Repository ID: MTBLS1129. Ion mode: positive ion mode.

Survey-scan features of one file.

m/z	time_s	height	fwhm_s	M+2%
236.070	49	1.8e4	2	-
118.122	49	7.3e3	14	-
218.151	49	7.5e3	28	-
412.981	49	6.1e3	7	-
346.019	49	1.2e4	5	-
151.035	49	5.5e3	14	-
318.164	49	5.0e3	6	-
181.026	50	6.0e3	3	-
171.535	50	2.5e4	7	-
203.007	50	1.3e4	3	-
330.034	50	1.2e4	6	-
347.036	50	1.0e4	7	-
210.019	50	8.2e3	6	-
180.540	50	5.7e3	6	-
162.530	50	2.0e4	6	-
264.051	50	1.2e4	5	-
364.065	50	9.4e3	8	-
380.996	50	8.0e3	7	-
192.009	51	1.1e4	6	-
196.987	51	8.6e3	6	-
313.051	51	1.9e4	6	-
405.058	51	7.2e3	5	-
573.099	51	5.9e3	4	-
527.091	51	4.8e3	4	-
268.060	51	1.9e4	4	-
283.024	51	1.5e4	5	-
562.064	51	4.5e3	3	-
464.095	52	1.8e4	3	-
109.065	52	4.8e3	4	-
77.039	52	4.6e3	5	-
204.063	52	1.8e4	4	-
121.065	52	1.3e4	4	-
401.101	52	1.2e4	3	-
317.996	52	1.0e4	3	-
280.092	52	6.3e3	1	-
103.054	52	4.9e3	4	-
118.065	52	1.5e4	4	-
250.057	52	5.7e3	4	-
349.987	52	5.4e3	5	-
220.026	53	7.3e3	6	-
249.152	53	8.6e3	7	-
324.076	54	5.5e3	3	-
344.057	55	1.2e4	5	-
203.026	55	8.8e3	2	-
331.001	55	6.3e3	3	-
187.056	55	4.6e3	23	-
247.051	55	1.5e4	3	-
173.030	55	1.4e4	4	-
322.075	55	1.1e4	5	-
272.960	55	9.8e3	4	-
360.024	55	9.5e3	6	-
180.518	55	7.1e3	5	-
189.521	55	6.9e3	5	-
205.997	55	5.9e3	4	-
389.041	55	4.9e3	3	-
274.093	55	4.7e3	3	-
132.102	56	2.6e4	3	-
86.097	56	2.6e4	3	-
216.056	56	1.7e4	3	-
202.038	56	7.5e3	4	-
464.071	56	4.6e3	3	-
205.064	56	1.2e4	4	-
255.945	58	6.4e3	4	-
118.123	58	5.9e3	4	-
302.153	58	5.7e3	5	-
273.955	58	8.8e3	5	-
290.945	58	5.7e3	5	-
176.038	59	3.5e4	3	-
301.143	60	2.5e4	3	-
432.238	60	2.3e4	2	-
347.149	60	2.3e4	3	4
319.153	60	1.9e4	3	-
470.185	60	1.4e4	3	-
234.065	60	1.1e4	3	-
300.004	60	9.4e3	5	-
364.137	60	7.9e3	3	-
275.090	60	7.5e3	4	-
268.020	60	6.3e3	4	-
454.218	60	5.7e3	3	-
360.181	60	5.2e3	3	-
318.015	60	4.7e3	2	-
331.170	60	4.5e3	3	-
399.113	61	1.1e4	2	-
200.076	61	9.8e3	4	-
232.026	61	5.1e3	4	-
323.125	61	4.9e3	3	-
300.008	61	8.6e3	4	-
141.000	61	2.5e4	1	-
198.938	61	2.2e4	1	-
77.036	61	1.9e4	1	-
350.833	61	1.4e4	2	-
220.871	61	1.3e4	3	-
91.053	61	1.3e4	1	-
231.907	61	1.2e4	7	-
259.989	61	1.1e4	2	-
101.950	61	6.9e3	53	-
385.126	62	7.0e3	7	-
635.135	62	4.9e3	5	28
613.158	63	3.2e4	6	13
651.104	63	1.0e4	6	-
327.057	63	1.0e4	6	-
484.116	63	1.7e4	4	13
298.570	63	6.1e3	4	-
267.059	63	5.6e3	2	-
345.030	63	2.5e4	5	-
130.050	63	7.3e3	5	-
355.071	63	6.9e3	5	-
236.073	63	2.2e4	15	-
318.069	63	7.5e3	4	-
337.042	63	7.0e3	5	-
339.075	64	5.6e3	4	-
165.047	65	9.7e3	41	-
236.999	66	4.5e3	15	-
189.007	66	1.8e4	3	-
126.992	67	4.6e3	12	-
129.979	68	4.8e3	3	-
130.967	68	1.6e4	81	-
255.945	69	8.4e3	6	-
257.975	70	7.6e3	14	-
158.027	71	3.3e4	83	-
236.995	71	4.8e3	4	-
141.958	71	3.3e4	79	-
276.143	71	5.4e3	5	-
158.961	72	8.2e3	28	-
272.933	72	5.6e3	3	-
156.042	73	7.6e3	48	-
126.992	73	5.1e3	12	-
159.969	73	1.1e4	76	-
126.988	73	4.5e3	3	-
187.058	74	5.2e3	12	-
232.927	75	6.6e3	1	-
187.054	75	5.1e3	4	-
290.086	75	2.9e4	5	-
272.933	75	5.2e3	1	-
348.070	77	1.1e4	6	-
218.148	79	1.4e4	6	-
232.930	79	6.5e3	4	-
154.989	79	6.8e3	146	-
218.974	79	5.4e3	19	-
110.008	80	3.4e4	77	-
215.092	80	8.5e3	82	-
165.049	81	7.4e3	8	-
112.006	81	5.3e3	69	-
208.943	81	4.6e3	39	-
272.933	81	5.8e3	10	-
111.009	82	5.4e3	76	-
232.927	83	7.2e3	8	-
322.053	85	4.9e3	9	-
255.945	87	6.6e3	3	-
306.080	88	1.8e4	8	-
354.041	88	1.0e4	7	-
293.075	88	6.3e3	6	-
193.003	88	1.4e4	7	-
482.996	88	8.9e3	7	-
574.160	89	2.0e4	5	5
284.099	89	1.8e4	7	-
237.989	89	1.0e4	5	-
412.075	89	1.0e4	7	-
222.040	89	9.6e3	5	-
388.039	89	8.5e3	7	-
135.030	89	7.2e3	6	-
559.392	89	3.7e4	4	-
159.027	89	2.6e4	9	-
119.035	89	2.5e4	6	-
371.050	89	2.3e4	7	4
638.109	89	1.3e4	4	-
269.086	89	1.2e4	7	-
621.120	89	1.1e4	5	12
422.101	89	1.1e4	4	-
154.020	89	1.0e4	6	-
337.062	89	7.8e3	5	-
205.022	89	7.6e3	5	-
216.020	89	6.4e3	5	-
559.577	89	5.7e3	3	-
369.011	89	5.4e3	7	-
370.029	89	1.0e4	7	-
429.068	89	1.0e4	8	-
229.152	89	8.8e3	3	-
293.071	91	5.7e3	3	-
88.950	91	3.1e4	1	-
285.101	91	2.1e4	2	-
198.938	91	2.0e4	1	-
77.037	91	2.0e4	1	-
163.026	91	1.5e4	2	-
350.832	91	1.3e4	3	-
231.907	91	1.0e4	40	-
368.842	91	8.3e3	2	-
259.987	91	6.4e3	2	-
427.997	91	5.7e3	2	-
236.995	94	4.5e3	7	-
255.942	95	8.7e3	18	-
232.927	97	6.6e3	14	-
218.974	99	5.3e3	21	-
232.930	99	6.7e3	3	-
165.047	102	7.8e3	14	-
274.965	102	4.5e3	50	-
236.073	102	2.8e4	8	-
162.006	102	6.0e3	23	-
183.999	103	4.9e3	2	-
220.023	103	8.4e3	22	-
236.995	103	4.7e3	3	-
118.122	103	1.2e4	49	-
160.986	104	1.9e4	24	-
257.975	104	8.3e3	3	-
273.955	105	1.5e4	51	-
290.945	105	1.0e4	51	-
128.019	105	2.8e4	52	-
203.033	105	1.1e4	24	-
187.056	105	7.0e3	37	-
262.163	106	5.9e3	3	-
293.077	106	7.4e3	3	-
112.050	106	5.5e3	2	-
334.026	106	4.9e3	2	-
134.117	106	1.5e4	8	-
79.018	106	1.0e4	51	-
293.072	106	7.0e3	4	-
236.999	106	4.7e3	7	-
188.067	107	3.3e4	4	-
275.073	107	8.2e3	3	-
202.012	108	4.9e3	23	-
255.945	109	9.2e3	6	-
334.523	109	4.5e3	3	-
294.044	109	5.4e3	2	-
417.202	109	1.6e4	3	-
302.177	109	5.8e3	3	-
246.206	110	2.7e4	3	-
192.066	110	6.8e3	3	-
165.049	110	6.8e3	4	-
167.012	111	1.1e4	22	-
185.023	111	8.0e3	51	-
139.985	111	5.0e3	3	-
444.209	111	4.5e3	4	-
370.138	111	1.1e4	2	-
323.180	111	5.9e3	2	-
70.012	112	5.5e3	52	-
630.084	112	1.5e4	2	-
388.011	112	7.1e3	2	-
358.212	112	5.1e3	2	-
124.086	112	4.7e3	5	-
330.059	112	4.7e3	2	-
346.033	112	2.9e4	2	-
112.050	112	2.5e4	2	-
355.036	112	2.4e4	2	-
542.068	112	2.3e4	2	-
327.059	112	2.2e4	2	-
136.062	112	1.8e4	2	-
653.113	112	1.6e4	2	-
320.655	112	1.4e4	2	-
334.519	112	7.4e3	2	-
338.047	112	7.2e3	2	-
556.007	113	7.5e3	2	-
668.027	113	6.1e3	3	-
152.056	113	3.6e4	2	-
550.118	113	1.5e4	2	-
294.537	113	9.5e3	3	-
153.039	113	9.1e3	2	-
335.055	113	5.9e3	1	-
518.055	113	5.6e3	1	-
307.062	113	4.6e3	2	-
669.104	113	1.8e4	2	-
738.373	113	1.2e4	2	-
479.580	113	9.8e3	1	-
498.555	113	6.0e3	2	-
391.676	113	5.3e3	2	-
354.532	113	4.6e3	3	-
358.700	114	7.2e3	2	-
707.050	114	5.4e3	2	-
310.176	114	5.0e3	6	-
716.387	114	1.1e4	2	-
210.050	114	6.0e3	3	-
131.049	114	2.1e4	2	-
77.038	114	2.1e4	3	-
572.137	114	2.0e4	2	-
302.001	114	1.5e4	3	-
188.067	114	1.3e4	3	-
234.059	114	1.2e4	3	-
117.057	114	9.6e3	3	-
534.188	114	8.9e3	2	-
388.085	114	6.9e3	1	-
107.048	114	5.4e3	3	-
166.319	114	4.7e3	2	-
119.072	114	3.0e4	3	-
93.069	114	2.1e4	3	-
267.029	114	1.9e4	3	-
204.033	114	1.6e4	3	-
246.206	114	1.5e4	2	-
333.991	114	1.3e4	3	-
453.063	114	9.5e3	2	-
391.095	114	8.2e3	2	-
245.058	114	7.6e3	3	-
621.331	114	5.5e3	2	-
467.078	114	5.4e3	2	-
210.053	114	5.4e3	4	-
458.574	115	5.0e3	2	-
589.139	115	1.6e4	2	-
439.596	115	7.5e3	2	-
306.051	116	1.8e4	2	-
573.143	116	1.6e4	2	-
462.098	116	1.2e4	2	-
314.046	116	6.7e3	2	-
315.056	116	5.4e3	2	-
476.034	116	5.3e3	2	-
367.149	116	2.2e4	2	-
459.067	116	5.0e3	3	-
576.743	116	4.6e3	2	-
336.069	116	3.3e4	2	-
244.165	116	5.4e3	3	-
309.510	117	4.6e3	1	-
593.301	117	1.6e4	2	-
467.060	117	4.5e3	2	-
216.194	117	6.2e3	2	-
364.706	117	5.3e3	2	-
240.102	118	2.0e4	3	-
250.093	118	3.3e4	2	-
488.236	118	2.6e4	2	-
136.061	118	1.4e4	3	-
346.964	118	9.1e3	2	-
263.596	118	8.0e3	2	-
335.514	118	7.8e3	3	-
347.216	118	6.3e3	2	-
342.163	118	4.8e3	2	-
574.133	118	2.7e4	2	-
306.543	118	1.2e4	1	-
552.736	118	1.2e4	2	-
315.548	118	5.3e3	1	-
502.768	118	4.6e3	2	-
305.086	119	1.3e4	2	-
465.703	119	8.2e3	3	-
530.756	119	6.3e3	2	-
590.126	119	6.2e3	2	-
408.222	119	8.7e3	2	-
534.214	119	6.1e3	2	-
310.131	119	5.1e3	2	-
498.232	119	4.8e3	2	-
509.224	119	1.3e4	2	-
487.238	119	7.9e3	2	-
368.721	119	4.5e3	3	-
236.999	120	5.0e3	6	-
364.873	120	1.5e4	2	-
272.169	120	6.2e3	3	-
381.701	121	1.3e4	2	-
398.203	121	5.7e3	3	-
272.936	121	5.7e3	3	-
126.991	121	5.4e3	18	-
382.198	121	4.6e3	2	-
316.052	121	3.3e4	1	-
88.950	121	2.8e4	2	-
318.876	121	1.5e4	2	-
188.916	121	1.4e4	2	-
416.209	121	1.1e4	2	-
100.109	121	8.1e3	2	-
337.203	121	5.2e3	1	-
185.022	121	7.6e3	53	-
203.034	121	4.7e3	7	-
517.258	122	5.4e3	2	-
285.487	122	4.8e3	2	-
446.200	122	1.6e4	2	-
430.229	122	1.5e4	2	-
438.213	122	7.4e3	2	-
630.343	122	7.2e3	2	-
446.695	122	6.7e3	2	-
272.933	122	6.4e3	10	-
426.660	122	6.3e3	2	-
387.187	122	5.8e3	2	-
427.437	122	5.1e3	1	-
201.122	122	4.9e3	3	-
169.045	122	4.6e3	24	-
407.688	122	1.8e4	2	-
348.103	122	6.5e3	2	-
472.241	123	1.2e4	3	-
324.681	123	5.0e3	2	-
411.194	123	8.2e3	2	-
311.123	124	6.0e3	2	-
335.685	124	4.9e3	2	-
502.250	124	1.1e4	2	-
377.669	124	8.5e3	2	-
446.910	124	7.5e3	2	-
165.044	124	7.3e3	4	-
272.936	124	6.3e3	3	-
330.927	124	5.0e3	2	-
295.126	124	1.1e4	2	-
203.032	124	5.0e3	12	-
370.215	125	4.8e3	3	-
405.157	125	2.7e4	2	-
361.168	125	1.3e4	2	-
340.072	125	1.0e4	2	-
443.113	125	6.1e3	2	-
417.714	125	6.1e3	2	-
440.208	125	5.6e3	2	-
218.974	125	5.3e3	22	-
302.196	126	1.1e4	1	-
118.122	126	6.9e3	21	-
222.055	126	5.8e3	2	-
165.047	126	7.2e3	6	-
236.073	126	6.5e3	2	-
438.719	126	5.6e3	2	-
439.181	126	4.7e3	2	-
383.027	126	5.4e3	2	-
220.117	127	2.0e4	2	-
481.246	127	1.2e4	2	-
